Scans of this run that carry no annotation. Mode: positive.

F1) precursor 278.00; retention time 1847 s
278.19 100
276.14 23
229.40 9

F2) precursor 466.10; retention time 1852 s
466.27 100
464.17 9

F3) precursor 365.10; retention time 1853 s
365.13 72
363.17 100

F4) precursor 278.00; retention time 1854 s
278.30 18
278.18 100
276.08 47

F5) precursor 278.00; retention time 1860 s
278.29 37
278.05 100
276.23 6
276.08 81

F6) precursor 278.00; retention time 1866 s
278.23 34
278.03 100
276.13 58
275.71 8

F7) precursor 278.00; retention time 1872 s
278.19 100
277.95 27
276.14 38
275.71 7

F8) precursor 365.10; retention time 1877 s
365.36 36
365.15 57
363.38 10
363.19 100

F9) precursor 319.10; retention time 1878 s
319.13 100
317.05 21
316.80 8

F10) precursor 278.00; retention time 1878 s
278.18 100
277.97 80
276.13 74
275.90 27

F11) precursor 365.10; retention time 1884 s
365.09 46
364.81 26
363.36 19
363.21 100

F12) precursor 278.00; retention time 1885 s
278.09 94
276.27 9
276.11 100

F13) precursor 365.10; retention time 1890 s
365.32 49
365.09 100
364.81 55

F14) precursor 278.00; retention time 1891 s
278.15 100
276.36 24
276.09 87

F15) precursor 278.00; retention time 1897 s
278.16 100
276.41 38
276.05 67

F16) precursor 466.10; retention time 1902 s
466.41 39
466.25 100
464.54 3
464.24 5

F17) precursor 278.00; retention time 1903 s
278.11 100
276.44 18
276.22 11
276.11 48

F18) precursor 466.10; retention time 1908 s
466.38 100
464.54 3
464.24 5

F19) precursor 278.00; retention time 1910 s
278.16 100
276.20 12
275.93 2

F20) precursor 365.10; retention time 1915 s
365.17 100
363.38 2
363.10 51
362.74 60

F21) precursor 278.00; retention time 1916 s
278.18 100
277.74 7
275.93 2

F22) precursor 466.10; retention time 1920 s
464.39 100

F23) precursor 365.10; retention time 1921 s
365.17 100
363.15 5

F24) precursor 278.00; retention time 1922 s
278.13 100
276.07 12

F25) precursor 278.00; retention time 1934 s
278.21 100
276.17 80

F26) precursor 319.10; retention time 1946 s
319.43 18
319.14 100
317.14 29

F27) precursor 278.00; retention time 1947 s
278.14 55
277.92 35
277.62 38
276.15 100

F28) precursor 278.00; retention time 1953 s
278.30 19
278.14 100
277.62 22
276.14 82

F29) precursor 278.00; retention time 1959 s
278.37 33
278.09 100
276.50 4
276.10 43

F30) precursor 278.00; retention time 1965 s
278.13 100
276.30 10
276.12 38

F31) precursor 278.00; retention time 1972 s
278.19 100
277.91 11
276.23 23

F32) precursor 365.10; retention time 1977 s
365.33 100
365.07 64
364.24 10

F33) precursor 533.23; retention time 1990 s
515.23 42
498.20 50
403.18 54
401.24 53
329.24 70
311.10 100
255.08 50
209.00 42
197.08 97
180.92 42

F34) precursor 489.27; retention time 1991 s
471.15 51
470.27 82
455.19 72
357.12 100
329.23 53
283.05 87
269.13 60
267.11 76
255.06 65
209.07 56

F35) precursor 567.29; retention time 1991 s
549.94 43
548.19 57
513.20 40
493.21 76
393.20 55
360.20 44
345.18 66
307.12 49
271.01 100
197.05 46

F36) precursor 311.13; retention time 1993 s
253.20 94
251.82 16
237.07 22
225.46 8
225.07 100
152.75 4

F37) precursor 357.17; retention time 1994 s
324.07 9
293.06 12
283.00 3
209.20 41
198.68 4
198.29 58
123.85 10
123.44 100

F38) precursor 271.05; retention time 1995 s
229.35 30
228.96 100
197.44 6
197.07 82
139.45 4
139.07 51
137.60 9
137.19 91

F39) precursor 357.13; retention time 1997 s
357.14 100
339.25 56
338.20 23
336.33 18
333.32 46
289.07 23
283.04 45
265.07 18
209.04 55
196.97 20

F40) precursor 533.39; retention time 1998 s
515.31 100
497.28 67
459.15 81
403.15 55
343.25 56
329.12 90
311.19 57
309.92 61
255.06 80
194.98 56

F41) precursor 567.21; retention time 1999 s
548.23 51
531.25 55
507.42 35
493.16 64
359.12 37
345.09 65
335.14 42
271.08 72
255.03 74
211.11 100

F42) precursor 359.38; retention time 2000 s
359.71 22
359.35 100
341.76 1
341.35 12
334.45 6
331.73 1
331.32 12
295.32 11
266.20 5
114.32 7

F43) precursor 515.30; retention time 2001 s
498.20 73
497.25 52
487.34 45
371.07 90
344.45 32
321.20 52
281.32 29
220.07 100
215.07 31
163.07 80

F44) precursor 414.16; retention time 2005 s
397.20 32
395.33 52
339.09 54
325.05 44
283.07 45
281.14 53
265.03 54
253.07 83
209.03 100
141.29 31

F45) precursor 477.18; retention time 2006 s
459.19 56
403.22 100
329.17 33
284.99 31
271.02 44
269.07 46
255.04 82
197.04 46
195.07 48
137.19 28

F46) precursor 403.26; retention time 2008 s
369.18 44
329.08 46
271.07 18
269.14 55
255.05 37
218.95 29
212.07 17
197.11 100
180.97 21
123.32 40

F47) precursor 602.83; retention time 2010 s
593.32 58
570.43 83
557.20 100
549.02 58
419.95 84
357.12 82
254.97 60
253.19 53
237.07 74
211.14 79

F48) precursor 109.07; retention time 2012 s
109.31 100
100.60 4
100.20 43

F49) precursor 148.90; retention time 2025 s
149.13 100
147.26 8
107.44 1

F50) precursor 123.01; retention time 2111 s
123.31 100
122.14 3

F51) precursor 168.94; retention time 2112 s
151.59 8
151.16 90
141.31 8
123.57 5
123.31 19
110.89 4
110.44 51
109.65 31
109.32 100

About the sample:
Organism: Heteropterys umbellata
Instrument: Amazon SL (Bruker Daltonics amaZon series)
Material: leaves
Method: LC-MS/MS MRM positive mode, ion trap
Extract: 80% ethanol
Data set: Quantification and validation (MRM) of analysis - compounds isolated from Heteropterys umbellata (Malpighiaceae)
Keywords: Malpighiaceae, Plants, Heteropterys umbellata, Quantification, MRM
MassIVE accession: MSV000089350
